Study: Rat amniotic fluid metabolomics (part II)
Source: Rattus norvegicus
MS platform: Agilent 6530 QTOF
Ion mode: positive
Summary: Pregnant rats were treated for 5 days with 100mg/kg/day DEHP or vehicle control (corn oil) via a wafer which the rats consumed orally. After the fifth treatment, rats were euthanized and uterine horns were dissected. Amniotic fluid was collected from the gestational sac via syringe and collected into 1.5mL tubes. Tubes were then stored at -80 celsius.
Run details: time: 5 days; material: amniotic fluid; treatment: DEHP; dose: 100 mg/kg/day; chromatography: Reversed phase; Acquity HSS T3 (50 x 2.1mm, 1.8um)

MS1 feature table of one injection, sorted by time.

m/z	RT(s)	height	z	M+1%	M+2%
397.123	1347	2.9e3	-	-	-
227.143	1347	2.9e3	-	-	-
375.293	1347	2.1e3	-	-	-
358.201	1347	1.7e3	-	-	-
305.663	1347	6.2e3	2	45	-
238.626	1347	5.8e3	-	-	-
594.354	1347	4.9e3	-	-	-
572.371	1347	4.8e3	1	43	-
460.282	1347	2.8e3	-	-	-
194.121	1347	1.7e3	-	-	-
372.194	1347	1.7e3	-	-	-
296.219	1347	1.7e3	-	-	-
438.298	1348	8.5e3	-	-	-
530.325	1348	7.9e3	-	-	-
284.642	1348	7.8e3	2	51	-
209.119	1348	6.0e3	-	-	-
359.254	1348	2.8e3	-	-	-
284.639	1348	7.0e3	2	57	-
393.253	1348	3.8e3	-	-	-
168.121	1349	5.0e3	2	27	-
340.217	1349	2.7e3	-	-	-
385.253	1349	2.3e3	-	-	-
147.608	1349	2.3e3	-	-	-
408.247	1349	1.8e3	-	-	-
341.186	1349	5.6e3	-	-	-
181.622	1349	3.3e3	-	-	-
319.236	1349	2.8e3	-	-	-
383.258	1349	2.4e3	-	-	-
361.237	1349	2.1e3	-	-	-
679.419	1350	5.4e3	1	39	-
325.231	1350	2.6e3	-	-	-
171.096	1350	2.5e3	-	-	-
203.053	1350	2.4e3	-	-	-
161.109	1350	2.4e3	-	-	-
327.231	1350	2.0e3	-	-	-
317.181	1350	7.3e3	-	-	-
292.259	1350	3.7e3	-	-	-
159.093	1350	3.2e3	-	-	-
336.247	1350	2.2e3	-	-	-
440.310	1350	2.0e3	-	-	-
260.658	1351	8.5e3	-	-	-
482.362	1351	7.8e3	1	33	-
322.240	1351	2.0e3	-	-	-
211.931	1351	1.9e3	-	-	-
113.971	1351	1.9e3	-	-	-
265.248	1351	1.8e3	-	-	-
366.254	1351	1.8e3	-	-	-
293.662	1351	1.7e3	-	-	-
239.150	1351	1.6e3	-	-	-
185.112	1351	6.3e3	-	-	-
127.980	1351	5.4e3	-	-	-
469.302	1351	3.1e3	-	-	-
193.628	1351	1.7e3	-	-	-
253.149	1351	1.6e3	-	-	-
376.318	1352	6.6e3	-	-	-
538.520	1352	2.2e3	-	-	-
194.119	1352	2.0e3	-	-	-
159.985	1352	1.8e3	-	-	-
297.271	1352	3.4e3	-	-	-
251.634	1353	3.8e3	-	-	-
413.262	1353	3.1e3	-	-	-
640.589	1353	2.5e3	-	-	-
323.254	1353	6.1e3	-	-	-
464.314	1353	4.8e3	-	-	-
348.288	1353	3.9e3	-	-	-
385.271	1353	2.9e3	-	-	-
227.146	1353	2.7e3	-	-	-
359.259	1353	2.4e3	-	-	-
234.151	1353	2.1e3	-	-	-
417.256	1353	2.0e3	-	-	-
354.179	1354	5.0e3	-	-	-
311.158	1354	4.1e3	-	-	-
167.607	1354	3.1e3	-	-	-
350.177	1354	2.6e3	-	-	-
57.070	1354	2.2e3	-	-	-
454.271	1354	2.0e3	-	-	-
358.331	1354	2.0e3	-	-	-
360.711	1354	7.2e3	2	53	-
650.440	1354	6.6e3	1	40	-
127.979	1354	5.5e3	-	-	-
427.287	1354	3.7e3	-	-	-
672.423	1354	2.7e3	1	55	-
295.199	1354	2.6e3	-	-	-
478.328	1354	1.8e3	-	-	-
636.592	1355	4.2e3	1	48	-
704.449	1355	3.5e3	-	-	-
344.697	1355	2.7e3	-	-	-
593.357	1355	2.3e3	-	-	-
549.338	1355	2.0e3	-	-	-
522.596	1355	4.5e3	1	49	-
274.175	1355	3.1e3	-	-	-
362.234	1355	2.3e3	-	-	-
71.086	1355	2.0e3	-	-	-
479.335	1355	1.8e3	-	-	-
529.311	1355	1.8e3	-	-	-
707.492	1356	6.7e3	1	46	-
431.280	1356	4.8e3	1	25	-
751.517	1356	4.5e3	1	46	-
273.666	1356	4.4e3	-	-	-
409.273	1356	4.3e3	2	39	-
161.609	1356	3.5e3	2	36	-
387.253	1356	3.5e3	2	43	-
327.336	1356	3.0e3	-	-	-
795.543	1356	2.6e3	-	-	-
187.115	1356	1.8e3	-	-	-
396.234	1356	1.8e3	-	-	-
437.301	1356	1.7e3	-	-	-
501.331	1356	1.6e3	-	-	-
333.246	1356	6.1e3	-	-	-
205.633	1356	5.6e3	-	-	-
255.214	1356	5.4e3	-	-	-
508.376	1356	4.4e3	-	-	-
382.214	1356	3.8e3	-	-	-
281.241	1356	3.5e3	-	-	-
662.609	1356	2.6e3	-	-	-
624.591	1356	2.5e3	1	49	-
598.390	1356	2.4e3	-	-	-
475.307	1356	2.4e3	-	-	-
285.222	1356	2.4e3	-	-	-
473.331	1356	2.1e3	-	-	-
519.336	1356	2.0e3	-	-	-
409.119	1356	1.9e3	-	-	-
403.284	1357	4.3e3	-	-	-
97.971	1357	4.1e3	-	-	-
169.991	1357	2.8e3	-	-	-
359.263	1357	2.6e3	-	-	-
338.683	1357	2.2e3	-	-	-
297.256	1357	2.0e3	-	-	-
638.408	1357	1.9e3	-	-	-
320.238	1357	4.1e3	-	-	-
573.321	1357	3.0e3	-	-	-
433.331	1358	2.8e3	-	-	-
234.153	1358	1.8e3	-	-	-
190.977	1358	1.7e3	-	-	-
668.618	1358	4.4e3	1	42	-
427.282	1358	3.7e3	-	-	-
401.285	1358	2.4e3	-	-	-
229.944	1358	1.9e3	-	-	-
393.297	1358	1.7e3	-	-	-
290.649	1359	5.6e3	-	-	-
340.190	1359	4.2e3	-	-	-
323.640	1359	4.1e3	-	-	-
454.809	1359	4.0e3	2	73	-
609.343	1359	3.3e3	-	-	-
312.164	1359	1.9e3	-	-	-
543.344	1359	7.6e3	2	52	-
608.327	1359	6.2e3	-	-	-
311.164	1359	5.6e3	2	37	-
504.310	1359	5.6e3	-	-	-
282.664	1359	5.1e3	-	-	-
104.107	1359	3.6e3	-	-	-
614.344	1359	2.5e3	-	-	-
604.317	1359	2.0e3	-	-	-
424.759	1360	5.8e3	-	-	-
469.084	1360	2.3e3	-	-	-
501.352	1360	2.0e3	-	-	-
550.628	1360	8.4e3	1	43	-
424.173	1360	5.5e3	-	-	-
123.046	1360	3.1e3	-	-	-
403.282	1360	3.1e3	-	-	-
690.464	1360	3.0e3	1	55	-
464.311	1360	2.8e3	-	-	-
162.106	1360	2.7e3	-	-	-
285.118	1360	2.7e3	-	-	-
465.317	1360	2.7e3	-	-	-
132.101	1360	2.6e3	-	-	-
478.181	1360	2.3e3	-	-	-
666.438	1360	2.0e3	-	-	-
622.411	1360	2.0e3	-	-	-
667.450	1360	1.9e3	-	-	-
147.111	1360	1.9e3	-	-	-
95.086	1360	1.8e3	-	-	-
273.112	1360	1.6e3	-	-	-
311.235	1361	6.6e3	-	-	-
353.254	1361	5.6e3	-	-	-
433.783	1361	4.7e3	-	-	-
425.169	1361	3.5e3	-	-	-
346.276	1361	2.8e3	-	-	-
664.622	1361	2.8e3	1	50	-
701.464	1361	2.4e3	-	-	-
521.358	1361	2.3e3	-	-	-
129.046	1361	2.0e3	-	-	-
170.992	1361	1.6e3	-	-	-
350.239	1361	6.4e3	2	41	-
359.169	1361	5.0e3	-	-	-
287.234	1361	4.6e3	-	-	-
649.448	1361	2.7e3	-	-	-
357.745	1361	2.3e3	-	-	-
453.308	1361	2.3e3	-	-	-
221.151	1361	2.2e3	-	-	-
395.261	1362	4.5e3	-	-	-
441.260	1362	4.2e3	-	-	-
144.064	1362	4.1e3	-	-	-
735.413	1362	2.9e3	-	-	-
169.989	1362	2.7e3	-	-	-
443.309	1362	2.0e3	-	-	-
652.625	1362	2.0e3	-	-	-
137.063	1362	1.9e3	-	-	-
205.987	1362	1.7e3	-	-	-
623.434	1362	8.4e3	1	40	-
180.615	1362	7.8e3	-	-	-
433.331	1362	5.4e3	-	-	-
599.433	1362	4.7e3	-	-	-
497.346	1362	3.3e3	-	-	-
181.123	1362	2.9e3	-	-	-
183.620	1362	2.9e3	-	-	-
471.316	1362	1.9e3	-	-	-
239.148	1362	1.8e3	-	-	-
284.287	1362	1.8e3	-	-	-
696.647	1363	3.0e3	1	62	-
401.268	1363	2.3e3	-	-	-
465.326	1363	2.2e3	-	-	-
182.976	1364	5.4e3	-	-	-
167.063	1364	5.1e3	-	-	-
415.318	1364	3.9e3	-	-	-
305.018	1364	2.4e3	-	-	-
633.152	1364	1.9e3	-	-	-
374.727	1364	1.9e3	-	-	-
223.131	1364	1.7e3	-	-	-
278.177	1364	8.3e3	2	31	-
666.638	1364	8.1e3	1	50	-
485.359	1364	7.9e3	1	36	-
323.245	1364	4.1e3	-	-	-
353.263	1364	3.1e3	-	-	-
417.328	1364	3.0e3	1	38	-
366.255	1364	2.7e3	-	-	-
182.981	1365	5.8e3	-	-	-
460.305	1365	3.8e3	-	-	-
487.346	1365	2.0e3	-	-	-
721.507	1365	7.8e3	-	-	-
765.533	1365	4.6e3	1	45	-
416.276	1365	4.5e3	-	-	-
438.288	1365	4.1e3	2	48	-
308.192	1365	2.7e3	-	-	-
504.334	1365	2.4e3	-	-	-
809.559	1365	2.4e3	1	58	-
519.331	1365	2.0e3	-	-	-
427.306	1365	1.8e3	-	-	-
229.944	1365	1.7e3	-	-	-
853.587	1365	1.7e3	-	-	-
186.118	1366	5.9e3	2	25	-
188.918	1366	3.8e3	-	-	-
214.985	1366	2.5e3	-	-	-
447.263	1366	2.5e3	-	-	-
112.987	1366	1.9e3	-	-	-
651.403	1366	1.8e3	-	-	-
473.323	1366	1.8e3	-	-	-
392.158	1366	1.7e3	-	-	-
117.956	1366	1.9e3	-	-	-
559.411	1366	1.8e3	-	-	-
187.106	1366	1.7e3	-	-	-
252.641	1367	4.4e3	-	-	-
466.332	1367	3.4e3	-	-	-
424.288	1367	3.3e3	-	-	-
250.177	1367	3.3e3	-	-	-
221.170	1367	2.7e3	-	-	-
64.017	1367	2.5e3	-	-	-
253.146	1367	2.4e3	-	-	-
158.995	1367	2.4e3	-	-	-
151.036	1367	1.6e3	-	-	-
185.109	1367	7.5e3	-	-	-
127.973	1367	6.0e3	-	-	-
359.263	1367	3.8e3	-	-	-
168.016	1367	2.1e3	-	-	-
92.473	1367	2.0e3	-	-	-
133.969	1367	1.9e3	-	-	-
524.362	1367	1.9e3	-	-	-
332.278	1367	1.7e3	-	-	-
439.318	1368	7.1e3	1	35	-
364.258	1368	4.2e3	-	-	-
234.153	1368	3.2e3	-	-	-
161.970	1368	2.5e3	-	-	-
304.936	1368	1.8e3	-	-	-
178.949	1368	1.8e3	-	-	-
503.371	1369	4.7e3	-	-	-
687.320	1369	4.9e3	-	-	-
609.375	1369	1.8e3	-	-	-
561.405	1369	1.8e3	-	-	-
632.419	1369	1.6e3	-	-	-
574.420	1370	7.5e3	-	-	-
352.262	1370	6.7e3	-	-	-
340.215	1370	5.3e3	-	-	-
703.539	1370	5.1e3	1	48	-
299.189	1370	4.9e3	-	-	-
591.395	1370	4.8e3	1	44	52
678.475	1370	4.7e3	1	48	-
757.548	1370	4.5e3	1	61	-
357.179	1370	4.4e3	-	-	-
851.636	1370	4.1e3	1	59	-
315.709	1370	4.0e3	2	48	-
601.451	1370	3.2e3	-	-	-
401.246	1370	3.2e3	-	-	-
320.247	1370	2.3e3	-	-	-
577.450	1370	2.2e3	-	-	-
412.156	1370	2.2e3	-	-	-
387.763	1370	2.1e3	-	-	-
863.597	1370	1.9e3	-	-	-
433.186	1370	1.9e3	-	-	-
570.407	1370	1.8e3	-	-	-
631.409	1370	1.8e3	-	-	-
375.232	1370	7.5e3	-	-	-
424.284	1370	7.0e3	-	-	-
244.191	1370	6.5e3	-	-	-
249.174	1370	6.2e3	-	-	-
793.627	1370	6.2e3	-	-	-
732.483	1370	5.7e3	1	44	-
625.445	1370	5.5e3	-	-	-
380.231	1370	5.5e3	-	-	-
523.369	1370	5.0e3	1	50	52
522.384	1370	4.4e3	-	-	-
491.371	1370	4.1e3	1	49	-
416.224	1370	4.0e3	1	37	-
626.448	1370	4.0e3	-	-	-
406.179	1370	3.4e3	-	-	-
919.637	1370	3.2e3	1	66	-
686.529	1370	3.1e3	1	69	44
700.459	1370	2.7e3	-	-	-
538.381	1370	2.4e3	-	-	-
807.674	1370	2.4e3	-	-	-
725.521	1370	2.1e3	-	-	-
368.244	1370	2.0e3	-	-	-
869.611	1370	1.9e3	1	79	-
510.382	1370	1.6e3	-	-	-
220.167	1371	7.4e3	-	-	-
331.264	1371	7.4e3	-	-	-
302.220	1371	6.0e3	-	-	-
294.169	1371	4.3e3	-	-	-
313.167	1371	3.9e3	-	-	-
334.309	1371	3.9e3	-	-	-
425.156	1371	3.9e3	-	-	-
407.258	1371	3.3e3	-	-	-
148.101	1371	3.0e3	-	-	-
471.361	1371	2.8e3	-	-	-
515.383	1371	2.7e3	1	42	-
679.469	1371	2.3e3	-	-	-
358.190	1371	2.3e3	-	-	-
616.415	1371	2.1e3	-	-	-
420.254	1371	2.1e3	-	-	-
517.369	1371	2.0e3	-	-	-
648.446	1371	1.8e3	-	-	-
530.353	1371	1.8e3	-	-	-
387.184	1371	4.9e3	-	-	-
406.185	1371	3.1e3	-	-	-
427.326	1371	2.9e3	-	-	-
455.317	1372	2.9e3	-	-	-
617.449	1372	2.1e3	-	-	-
997.725	1372	1.8e3	-	-	-
453.334	1372	2.9e3	-	-	-
239.151	1372	1.8e3	-	-	-
345.212	1373	7.8e3	-	-	-
297.276	1373	4.3e3	-	-	-
173.107	1373	3.3e3	-	-	-
573.148	1373	3.0e3	-	-	-
511.347	1373	2.5e3	-	-	-
429.311	1373	1.9e3	-	-	-
441.318	1373	1.7e3	-	-	-
335.263	1373	3.1e3	-	-	-
467.318	1373	3.1e3	-	-	-
489.323	1373	3.0e3	2	48	-
193.627	1373	2.6e3	-	-	-
388.336	1373	2.0e3	-	-	-
539.391	1374	5.2e3	1	36	-
423.295	1374	4.3e3	-	-	-
823.572	1374	3.4e3	-	-	-
481.357	1374	1.8e3	-	-	-
701.482	1374	1.8e3	-	-	-
423.785	1374	1.7e3	-	-	-
657.448	1374	1.6e3	-	-	-
735.523	1374	7.6e3	1	44	-
57.070	1374	5.3e3	-	-	-
577.448	1374	5.2e3	1	52	-
779.545	1374	4.9e3	1	54	-
384.213	1374	4.5e3	-	-	-
161.109	1374	4.2e3	1	20	-
283.266	1374	3.5e3	-	-	-
210.594	1374	2.9e3	-	-	-
625.452	1374	2.8e3	-	-	-
353.244	1374	2.8e3	-	-	-
613.429	1374	2.2e3	-	-	-
517.381	1374	2.1e3	-	-	-
687.553	1374	1.7e3	-	-	-
341.187	1375	6.8e3	-	-	-
394.266	1375	4.5e3	-	-	-
630.513	1375	4.3e3	-	-	-
348.266	1375	3.8e3	-	-	-
451.166	1375	3.6e3	-	-	-
405.235	1375	3.3e3	-	-	-
251.135	1375	2.5e3	-	-	-
707.167	1375	2.2e3	-	-	-
341.349	1375	2.1e3	-	-	-
621.409	1375	2.1e3	-	-	-
127.956	1375	6.3e3	-	-	-
428.342	1375	4.7e3	-	-	-
71.085	1375	4.7e3	-	-	-
195.144	1375	4.2e3	-	-	-
161.608	1375	3.0e3	2	27	-
308.197	1375	2.4e3	-	-	-
923.715	1375	1.8e3	1	75	-
219.649	1375	1.7e3	-	-	-
175.131	1376	2.8e3	-	-	-
